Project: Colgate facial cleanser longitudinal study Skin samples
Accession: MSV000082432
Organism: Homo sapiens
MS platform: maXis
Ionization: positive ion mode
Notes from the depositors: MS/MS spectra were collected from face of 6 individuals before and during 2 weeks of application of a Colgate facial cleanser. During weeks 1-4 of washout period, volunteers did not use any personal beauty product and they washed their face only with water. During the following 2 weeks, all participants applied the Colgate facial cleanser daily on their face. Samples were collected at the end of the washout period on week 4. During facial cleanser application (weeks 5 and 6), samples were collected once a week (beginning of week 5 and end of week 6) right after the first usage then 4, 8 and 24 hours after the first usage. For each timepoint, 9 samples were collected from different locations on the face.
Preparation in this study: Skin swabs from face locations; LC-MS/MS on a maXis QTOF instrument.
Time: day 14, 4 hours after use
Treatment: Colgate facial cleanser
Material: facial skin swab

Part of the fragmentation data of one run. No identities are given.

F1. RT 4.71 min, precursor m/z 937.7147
(687.595 0.064) (686.586 0.170) (685.584 0.399) (365.289 0.016) (344.305 0.058) (343.294 0.359) (331.097 0.019) (242.239 0.014) (241.234 0.110) (240.230 1.000) (235.149 0.012)

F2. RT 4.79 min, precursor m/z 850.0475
(850.049 0.338) (809.999 0.030) (808.997 0.156) (807.999 1.000) (807.910 0.018) (675.977 0.130) (655.962 0.015) (636.987 0.023) (635.971 0.033) (586.964 0.019) (583.967 0.017) (563.958 0.020) (544.972 0.026) (543.952 0.046) (533.292 0.018) (523.957 0.024) (481.966 0.016) (471.962 0.023) (451.952 0.031) (431.948 0.036) (429.942 0.016) (429.263 0.016) (411.941 0.015) (409.944 0.016) (375.279 0.019) (368.979 0.034) (319.933 0.021) (303.192 0.019) (291.192 0.016) (258.959 0.015) (246.918 0.022) (245.941 0.017) (236.957 0.025) (228.928 0.017) (227.922 0.018) (203.097 0.022)

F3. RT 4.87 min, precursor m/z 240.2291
(240.229 1.000) (205.190 0.063) (177.165 0.136) (164.174 0.021) (161.131 0.081) (119.086 0.088) (96.085 0.034)

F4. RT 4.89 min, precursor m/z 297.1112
(297.111 1.000) (281.170 0.107) (279.235 0.228) (279.180 0.053) (257.259 0.174) (256.298 0.039) (255.224 0.075) (250.081 0.121) (240.241 0.150) (219.210 0.082) (198.111 0.162) (191.068 0.145) (189.125 0.111) (183.140 0.150) (179.138 0.232) (171.135 0.150) (163.109 0.126) (142.949 0.218) (142.930 0.169) (133.100 0.138) (123.114 0.048) (117.054 0.133) (109.105 0.172)

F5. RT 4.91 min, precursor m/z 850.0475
(850.048 0.321) (808.994 0.123) (808.000 1.000) (695.989 0.023) (677.017 0.015) (676.979 0.026) (675.977 0.115) (655.990 0.024) (584.993 0.013) (583.982 0.027) (563.965 0.060) (543.964 0.037) (523.945 0.013) (483.019 0.012) (451.958 0.026) (431.961 0.015) (359.950 0.021) (348.965 0.024) (339.944 0.016) (319.933 0.015) (304.923 0.014) (299.920 0.020) (297.945 0.013) (287.935 0.012) (279.092 0.014) (269.931 0.013) (248.927 0.014) (247.941 0.022) (246.911 0.014) (245.933 0.035) (237.970 0.020) (228.909 0.021) (199.993 0.018) (193.998 0.013) (175.990 0.034) (91.054 0.017)

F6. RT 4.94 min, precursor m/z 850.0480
(850.044 0.358) (848.447 0.019) (810.007 0.026) (809.005 0.209) (807.999 1.000) (695.968 0.024) (675.977 0.058) (655.963 0.034) (597.338 0.017) (592.049 0.017) (563.964 0.044) (543.973 0.051) (460.985 0.036) (451.955 0.036) (440.000 0.018) (431.936 0.021) (409.936 0.017) (401.941 0.019) (366.991 0.017) (359.944 0.029) (339.938 0.021) (321.145 0.046) (320.916 0.019) (319.933 0.029) (299.921 0.037) (299.164 0.074) (288.011 0.019) (285.291 0.024) (281.144 0.018) (265.937 0.019) (254.970 0.022) (248.915 0.046) (247.932 0.024) (243.940 0.018) (236.957 0.028) (175.976 0.019)

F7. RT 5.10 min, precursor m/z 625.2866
(625.286 1.000) (623.026 0.119) (622.328 0.032) (622.028 0.345) (546.340 0.055) (545.333 0.250) (540.011 0.026) (529.321 0.077) (528.320 0.299) (527.320 0.860) (521.284 0.051) (499.317 0.080) (489.785 0.034) (477.995 0.029) (475.997 0.033) (453.255 0.034) (446.318 0.216) (445.314 0.872) (435.001 0.037) (427.304 0.028) (423.091 0.037) (416.964 0.030) (368.189 0.031) (343.132 0.046) (327.203 0.066) (317.219 0.030) (272.937 0.029) (267.233 0.030) (267.168 0.041) (245.127 0.030) (241.179 0.030) (221.126 0.033) (189.992 0.031) (171.138 0.038) (171.113 0.030) (107.067 0.028)

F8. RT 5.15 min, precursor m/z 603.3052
(603.299 0.562) (600.383 0.665) (600.312 0.286) (586.358 0.259) (567.383 0.241) (463.140 0.674) (445.140 0.322) (423.333 0.817) (412.272 0.254) (379.318 0.228) (357.083 0.893) (337.241 0.303) (329.227 0.245) (327.238 0.250) (327.210 0.406) (321.138 0.299) (313.060 1.000) (299.229 0.303) (283.178 0.478) (273.236 0.241) (269.038 0.379) (245.196 0.424) (241.181 0.268) (230.213 0.290) (229.231 0.281) (229.210 0.388) (229.145 0.513) (217.148 0.223) (199.169 0.286) (195.079 0.254) (180.085 0.254) (177.104 0.268) (159.080 0.299) (141.091 0.241) (133.082 0.228) (129.051 0.362)

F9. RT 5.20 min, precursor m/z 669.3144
(669.309 0.978) (666.362 0.037) (590.362 0.079) (589.357 0.130) (572.346 0.226) (571.344 1.000) (544.353 0.031) (491.337 0.055) (490.339 0.214) (489.337 0.823) (439.227 0.045) (431.191 0.042) (423.225 0.031) (372.229 0.032) (369.154 0.041) (363.179 0.040) (351.184 0.036) (351.149 0.032) (345.165 0.056) (343.140 0.047) (331.266 0.046) (330.292 0.138) (328.215 0.040) (315.119 0.042) (284.230 0.033) (283.223 0.056) (256.259 0.034) (254.164 0.034) (254.055 0.034) (235.207 0.048) (231.128 0.036) (229.227 0.045) (161.129 0.037) (145.045 0.036) (131.084 0.051) (119.090 0.033)

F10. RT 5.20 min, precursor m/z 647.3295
(647.334 0.705) (645.383 0.237) (593.413 0.164) (585.357 0.166) (508.181 0.293) (507.178 0.705) (467.355 0.380) (423.329 0.177) (416.218 0.190) (406.229 0.240) (403.108 0.166) (401.130 0.235) (385.166 0.343) (361.970 0.185) (357.086 0.412) (349.108 0.179) (327.197 0.214) (317.164 0.174) (313.056 0.327) (305.288 0.267) (305.219 0.222) (304.283 0.950) (289.237 0.166) (279.189 0.185) (273.239 0.369) (273.183 0.314) (253.228 0.174) (230.220 0.333) (229.218 0.501) (225.005 1.000) (221.146 0.338) (200.180 0.174) (185.193 0.177) (143.039 0.412) (118.082 0.253) (99.010 0.185)

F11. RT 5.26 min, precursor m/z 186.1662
(186.168 0.860) (183.154 0.093) (182.167 0.179) (181.947 0.138) (168.140 0.144) (167.102 0.071) (143.124 0.075) (142.118 0.153) (140.110 0.134) (128.106 1.000) (114.090 0.284) (100.081 0.179) (85.098 0.147)

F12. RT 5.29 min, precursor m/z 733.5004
(714.314 0.049) (691.323 0.081) (670.333 0.042) (631.421 0.042) (551.334 0.064) (456.297 0.050) (401.111 0.087) (395.320 0.064) (395.153 0.051) (394.308 0.235) (393.305 1.000) (372.331 0.106) (371.328 0.322) (347.184 0.048) (343.223 0.044) (335.294 0.042) (328.256 0.066) (297.187 0.041) (290.243 0.154) (273.176 0.045) (271.167 0.046) (269.268 0.133) (268.262 0.967) (265.105 0.041) (262.227 0.050) (249.999 0.065) (244.191 0.047) (225.003 0.122) (221.147 0.048) (184.107 0.074) (181.123 0.056) (177.053 0.148) (175.127 0.053) (163.074 0.041) (121.060 0.041) (118.062 0.046)

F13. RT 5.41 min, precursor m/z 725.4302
(723.322 0.016) (684.339 0.013) (665.433 0.013) (660.448 0.013) (487.248 0.014) (441.185 0.023) (431.246 0.012) (409.209 0.087) (408.206 0.077) (407.208 0.401) (403.243 0.017) (371.169 0.015) (367.187 0.020) (359.150 0.012) (344.275 0.014) (343.283 0.012) (343.226 0.013) (342.228 0.018) (341.213 0.089) (338.104 0.015) (337.097 0.015) (329.266 0.017) (328.252 0.145) (327.307 0.014) (327.250 1.000) (323.275 0.015) (323.240 0.014) (320.229 0.018) (319.234 0.020) (294.210 0.017) (240.243 0.014) (224.118 0.015) (206.164 0.017) (185.131 0.013) (173.078 0.014) (163.114 0.019)

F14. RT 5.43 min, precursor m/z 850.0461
(850.049 0.399) (810.021 0.028) (809.009 0.229) (808.004 1.000) (675.982 0.081) (665.436 0.021) (655.971 0.023) (635.980 0.034) (563.972 0.077) (543.959 0.041) (523.958 0.020) (462.004 0.026) (452.945 0.019) (452.222 0.017) (451.970 0.018) (451.231 0.079) (441.978 0.020) (432.364 0.017) (411.948 0.037) (408.214 0.050) (407.205 0.164) (405.210 0.016) (393.273 0.019) (389.000 0.017) (371.276 0.092) (363.173 0.018) (339.940 0.019) (328.252 0.024) (327.250 0.189) (319.947 0.026) (299.927 0.021) (268.264 0.017) (248.921 0.043) (177.091 0.025) (171.137 0.016) (95.012 0.019)

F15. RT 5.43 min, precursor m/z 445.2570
(443.234 0.021) (428.280 0.022) (409.280 0.021) (398.202 0.028) (397.219 0.015) (397.192 0.018) (393.217 0.016) (387.179 0.016) (379.178 0.026) (379.113 0.022) (369.156 0.014) (368.191 0.020) (367.181 0.027) (366.313 0.033) (365.304 0.027) (362.166 0.019) (352.146 0.021) (351.151 0.055) (350.293 0.020) (349.295 0.114) (348.403 0.015) (312.215 0.013) (306.272 0.311) (305.268 1.000) (283.224 0.021) (279.235 0.014) (244.231 0.019) (243.233 0.026) (231.064 0.016) (195.122 0.026) (186.992 0.022) (167.100 0.020) (151.096 0.146) (133.085 0.031) (107.085 0.031) (89.061 0.033)

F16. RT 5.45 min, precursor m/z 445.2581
(430.251 0.064) (427.310 0.048) (421.238 0.060) (381.152 0.062) (367.173 0.047) (366.321 0.090) (364.315 0.070) (363.178 0.068) (352.152 0.082) (351.146 0.092) (350.306 0.065) (349.294 0.177) (333.138 0.129) (321.268 0.062) (319.182 0.047) (316.215 0.059) (307.268 0.116) (306.267 0.324) (305.266 1.000) (305.221 0.058) (297.208 0.054) (279.206 0.081) (268.257 0.087) (229.144 0.051) (227.125 0.046) (223.133 0.052) (213.027 0.081) (206.992 0.061) (195.119 0.069) (184.131 0.077) (153.097 0.060) (151.093 0.218) (133.083 0.058) (130.083 0.056) (90.062 0.071) (89.060 0.068)

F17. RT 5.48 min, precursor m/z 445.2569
(443.272 0.021) (429.247 0.020) (427.300 0.038) (411.284 0.018) (403.314 0.017) (401.298 0.017) (385.218 0.048) (379.138 0.022) (371.223 0.027) (371.169 0.024) (367.338 0.017) (366.312 0.017) (361.270 0.017) (352.151 0.044) (351.160 0.021) (349.296 0.154) (333.133 0.023) (327.214 0.019) (315.120 0.021) (306.269 0.212) (305.267 1.000) (283.191 0.025) (268.198 0.027) (268.111 0.018) (261.250 0.019) (254.243 0.019) (249.151 0.027) (224.999 0.038) (223.221 0.017) (209.152 0.027) (208.133 0.024) (203.128 0.021) (195.122 0.080) (152.104 0.030) (151.092 0.080) (133.087 0.048)

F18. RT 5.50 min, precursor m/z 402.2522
(402.257 0.022) (400.330 0.026) (387.240 0.024) (381.184 0.032) (378.130 0.040) (351.155 0.039) (323.966 0.024) (323.303 0.021) (322.295 0.209) (307.273 0.025) (306.275 0.188) (305.268 1.000) (301.215 0.022) (285.245 0.024) (277.170 0.012) (271.234 0.024) (225.142 0.020) (197.135 0.052) (171.139 0.020) (151.095 0.046) (123.082 0.058) (109.105 0.049) (108.074 0.039) (89.057 0.030)

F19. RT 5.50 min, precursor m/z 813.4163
(813.426 0.011) (735.456 0.027) (734.452 0.110) (733.449 0.226) (518.249 0.012) (432.191 0.032) (431.186 0.049) (430.191 0.232) (429.188 1.000) (416.336 0.012) (415.302 0.032) (409.199 0.021) (408.213 0.051) (407.207 0.045) (329.253 0.021) (328.251 0.121) (327.251 0.405) (229.123 0.011) (203.141 0.011) (189.110 0.014) (133.089 0.015) (132.102 0.010)

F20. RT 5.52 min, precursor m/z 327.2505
(327.249 1.000) (325.265 0.032) (309.239 0.025) (309.199 0.018) (279.223 0.018) (277.224 0.019) (271.109 0.016) (268.263 0.297) (267.276 0.015) (249.183 0.021) (246.195 0.034) (221.237 0.029) (195.138 0.030) (192.189 0.024) (183.133 0.018) (165.134 0.028) (160.087 0.026) (118.056 0.021) (117.056 0.065)

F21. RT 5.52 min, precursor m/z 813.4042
(735.454 0.035) (734.448 0.108) (733.447 0.187) (431.183 0.062) (430.188 0.184) (429.374 0.010) (429.189 1.000) (416.309 0.029) (415.304 0.062) (410.215 0.012) (409.208 0.052) (408.197 0.015) (407.203 0.054) (372.283 0.011) (371.281 0.018) (363.171 0.012) (349.232 0.017) (329.252 0.011) (328.253 0.112) (327.249 0.420)

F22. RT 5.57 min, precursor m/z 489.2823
(487.191 0.016) (429.256 0.030) (411.357 0.039) (411.305 0.012) (411.219 0.013) (410.347 0.200) (408.341 0.014) (407.317 0.013) (396.754 0.018) (394.323 0.024) (393.319 0.188) (351.304 0.047) (350.297 0.241) (349.294 1.000) (325.215 0.013) (305.279 0.013) (273.183 0.018) (257.067 0.013) (253.037 0.018) (252.136 0.021) (243.235 0.020) (240.157 0.019) (239.144 0.065) (225.121 0.017) (213.013 0.014) (195.123 0.185) (177.111 0.084) (175.117 0.020) (171.112 0.014) (158.095 0.013) (156.186 0.017) (133.085 0.066) (111.120 0.013) (99.116 0.019) (89.063 0.061) (85.103 0.026)

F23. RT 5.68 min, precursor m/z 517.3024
(517.298 1.000) (503.232 0.013) (460.296 0.033) (459.289 0.074) (439.352 0.018) (438.951 0.011) (438.348 0.124) (437.346 0.529) (393.318 0.011) (363.166 0.081) (349.295 0.040) (305.155 0.013) (301.132 0.018) (289.156 0.012) (288.264 0.015) (287.245 0.014) (284.170 0.020) (283.174 0.059) (257.065 0.011) (247.240 0.020) (243.233 0.024) (240.228 0.017) (229.160 0.014) (227.207 0.014) (221.137 0.013) (217.136 0.016) (200.179 0.011) (199.206 0.013) (199.167 0.027) (184.075 0.018) (177.110 0.024) (175.147 0.012) (156.182 0.013) (133.085 0.073) (127.072 0.021) (89.057 0.013)

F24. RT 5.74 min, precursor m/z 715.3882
(699.374 0.023) (695.494 0.047) (643.449 0.031) (638.419 0.024) (637.443 0.092) (636.429 0.192) (635.433 1.000) (633.332 0.028) (617.401 0.026) (615.454 0.029) (557.472 0.025) (444.210 0.049) (443.209 0.100) (441.145 0.023) (439.168 0.030) (428.286 0.035) (393.160 0.029) (372.312 0.036) (369.272 0.030) (342.265 0.029) (336.216 0.033) (326.267 0.029) (325.275 0.038) (317.182 0.031) (308.103 0.035) (281.201 0.030) (276.195 0.049) (269.164 0.024) (255.166 0.041) (254.172 0.032) (246.137 0.035) (233.187 0.040) (214.146 0.023) (177.158 0.030) (161.062 0.031) (117.091 0.029)

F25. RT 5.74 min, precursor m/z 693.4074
(674.486 0.070) (633.024 0.121) (615.452 0.070) (613.456 0.222) (535.293 0.095) (471.299 0.126) (463.277 0.092) (447.209 0.107) (422.225 0.064) (421.274 0.090) (421.225 0.680) (416.163 0.067) (392.998 0.078) (379.199 0.083) (375.209 0.069) (371.161 0.077) (369.268 0.093) (367.182 0.073) (359.120 0.067) (352.178 0.090) (349.281 0.093) (342.274 0.224) (341.266 1.000) (329.278 0.147) (327.193 0.081) (287.261 0.077) (272.222 0.084) (221.151 0.095) (183.120 0.122) (177.116 0.214) (166.082 0.078) (161.066 0.122) (149.134 0.086) (138.066 0.080) (133.087 0.103) (95.088 0.089)

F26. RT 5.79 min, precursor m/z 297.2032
(297.207 1.000) (295.226 0.193) (295.176 0.073) (280.243 0.171) (279.230 0.109) (279.182 0.129) (278.232 0.137) (277.220 0.149) (267.277 0.047) (267.204 0.102) (265.222 0.082) (257.260 0.073) (255.240 0.106) (254.247 0.095) (251.195 0.149) (243.216 0.182) (239.235 0.146) (237.234 0.153) (237.185 0.126) (219.268 0.033) (219.221 0.071) (219.105 0.122) (213.191 0.095) (195.137 0.082) (187.172 0.157) (181.165 0.175) (180.109 0.102) (177.102 0.142) (176.111 0.084) (154.126 0.091) (143.113 0.093) (139.078 0.120) (131.102 0.126) (117.056 0.202) (97.064 0.184)

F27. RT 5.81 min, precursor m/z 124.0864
(124.087 1.000) (107.083 0.052)

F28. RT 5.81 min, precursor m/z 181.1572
(181.156 1.000) (163.143 0.256) (123.644 0.049)

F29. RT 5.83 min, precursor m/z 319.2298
(319.228 0.670) (317.271 0.079) (317.213 0.029) (301.178 0.018) (295.922 0.017) (288.208 0.129) (287.204 1.000) (281.233 0.026) (274.185 0.039) (273.185 0.061) (259.204 0.097) (223.211 0.052) (203.148 0.042) (181.152 0.053) (140.149 0.038) (119.059 0.050) (86.098 0.033)

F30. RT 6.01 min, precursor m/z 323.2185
(323.218 1.000) (321.207 0.014) (306.271 0.017) (304.232 0.010) (297.244 0.022) (291.175 0.027) (275.205 0.036) (261.187 0.024) (256.042 0.025) (201.118 0.033) (165.088 0.022) (157.079 0.019) (154.134 0.023) (139.107 0.027) (135.081 0.036) (121.095 0.041) (112.090 0.035) (107.082 0.053) (105.071 0.030)

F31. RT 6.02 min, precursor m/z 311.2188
(311.218 1.000) (278.204 0.043) (277.222 0.069) (275.195 0.058) (269.244 0.049) (267.242 0.073) (263.240 0.062) (256.184 0.074) (251.232 0.075) (249.181 0.048) (230.142 0.076) (223.135 0.075) (214.071 0.058) (203.169 0.043) (161.131 0.063) (147.120 0.047) (136.047 0.079) (135.043 0.051) (123.117 0.048) (97.068 0.067) (81.068 0.083)

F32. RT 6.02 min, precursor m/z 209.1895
(209.187 1.000) (191.173 0.141) (149.133 0.040) (149.065 0.074) (136.123 0.051) (135.118 0.043) (125.093 0.036) (121.103 0.069) (110.105 0.062) (99.085 0.037) (97.098 0.022) (95.082 0.055)

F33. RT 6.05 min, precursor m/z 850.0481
(850.047 0.401) (848.508 0.021) (846.621 0.022) (810.000 0.019) (809.000 0.249) (808.004 1.000) (777.467 0.019) (695.979 0.037) (694.063 0.019) (694.001 0.026) (676.994 0.024) (675.982 0.107) (656.023 0.019) (655.982 0.024) (583.957 0.024) (563.977 0.070) (543.963 0.054) (471.970 0.042) (461.302 0.021) (432.951 0.044) (431.949 0.054) (419.225 0.023) (389.932 0.023) (319.939 0.036) (309.970 0.023) (308.958 0.027) (299.919 0.055) (292.936 0.024) (270.937 0.022) (265.105 0.019) (248.916 0.019) (245.937 0.038) (240.164 0.020) (236.959 0.029) (230.924 0.019) (228.910 0.019)

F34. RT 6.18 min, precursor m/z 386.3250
(384.358 0.161) (368.326 0.224) (361.213 0.174) (338.269 0.110) (331.079 0.264) (305.166 0.221) (293.254 0.120) (291.193 0.130) (281.242 0.184) (265.146 0.271) (257.185 0.191) (257.138 0.221) (242.152 0.174) (240.231 0.107) (211.132 0.227) (187.127 0.197) (153.084 0.097) (142.942 0.207) (115.095 0.221) (104.069 1.000) (86.064 0.194)

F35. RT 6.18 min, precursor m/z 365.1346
(365.132 1.000) (363.239 0.069) (363.189 0.088) (361.213 0.082) (283.950 0.059) (281.241 0.073) (274.214 0.063) (263.126 0.083) (261.189 0.089) (224.163 0.077) (206.189 0.029) (159.114 0.059) (147.118 0.082) (133.080 0.096) (115.073 0.120)

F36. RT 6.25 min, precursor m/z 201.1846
(201.182 1.000) (183.102 0.071) (149.120 0.023) (135.114 0.067) (125.097 0.049) (118.091 0.039) (109.104 0.054) (103.075 0.104) (95.084 0.091) (87.040 0.043) (85.104 0.072)

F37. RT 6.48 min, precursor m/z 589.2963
(589.298 1.000) (587.449 0.041) (511.411 0.046) (510.406 0.119) (509.405 0.453) (469.352 0.111) (465.378 0.050) (457.285 0.036) (451.207 0.035) (328.203 0.037) (327.202 0.116) (316.306 0.034) (315.295 0.050) (292.141 0.045) (283.175 0.060) (272.254 0.077) (271.265 0.070) (269.242 0.034) (267.172 0.037) (253.033 0.038) (251.247 0.040) (221.140 0.061) (209.077 0.041) (198.083 0.043) (187.152 0.054) (178.098 0.050) (177.107 0.079) (175.109 0.045) (139.146 0.046) (134.091 0.035) (133.088 0.044) (127.153 0.035) (125.128 0.046) (98.067 0.054) (97.100 0.039) (89.056 0.079)

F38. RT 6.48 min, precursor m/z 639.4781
(636.531 0.055) (636.400 0.053) (625.345 0.069) (619.404 0.050) (561.382 0.077) (559.401 0.087) (559.354 0.051) (415.198 0.049) (375.193 0.051) (339.217 0.056) (338.240 0.281) (337.236 1.000) (336.261 0.064) (335.212 0.056) (333.186 0.075) (326.276 0.063) (326.235 0.167) (325.279 0.056) (325.236 0.591) (321.234 0.064) (317.158 0.057) (309.196 0.053) (285.230 0.068) (279.169 0.060) (269.039 0.050) (262.034 0.081) (241.220 0.053) (231.091 0.066) (227.192 0.056) (201.102 0.099) (177.115 0.092) (169.092 0.069) (137.134 0.094) (133.088 0.071) (105.069 0.078) (99.083 0.053)

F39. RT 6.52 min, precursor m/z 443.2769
(385.254 0.050) (384.250 0.088) (383.930 0.020) (383.248 0.603) (363.324 0.044) (347.315 0.176) (323.262 0.022) (315.186 0.041) (304.291 0.256) (303.289 1.000) (293.250 0.021) (286.246 0.024) (263.159 0.021) (257.248 0.025) (245.143 0.026) (211.206 0.021) (209.195 0.051) (205.124 0.027) (195.117 0.021) (193.169 0.020) (191.179 0.047) (189.021 0.037) (188.154 0.028) (188.030 0.031) (187.026 0.622) (168.138 0.023) (165.089 0.020) (151.097 0.153) (133.085 0.034) (115.075 0.028) (113.132 0.031) (109.075 0.036) (108.077 0.045) (107.070 0.646) (104.067 0.021) (95.082 0.020)

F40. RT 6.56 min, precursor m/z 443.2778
(422.329 0.018) (385.239 0.030) (384.248 0.095) (383.241 0.420) (364.344 0.031) (363.328 0.040) (348.318 0.068) (347.312 0.170) (304.293 0.178) (303.288 1.000) (281.274 0.020) (231.051 0.032) (227.200 0.047) (216.124 0.019) (213.164 0.022) (210.194 0.041) (209.190 0.124) (204.082 0.021) (191.181 0.027) (189.027 0.028) (188.027 0.029) (187.026 0.566) (179.069 0.019) (169.122 0.019) (152.107 0.031) (151.095 0.124) (143.102 0.021) (142.077 0.021) (139.108 0.021) (137.099 0.021) (125.099 0.027) (109.075 0.018) (108.069 0.018) (107.070 0.613) (99.124 0.023) (89.061 0.025)
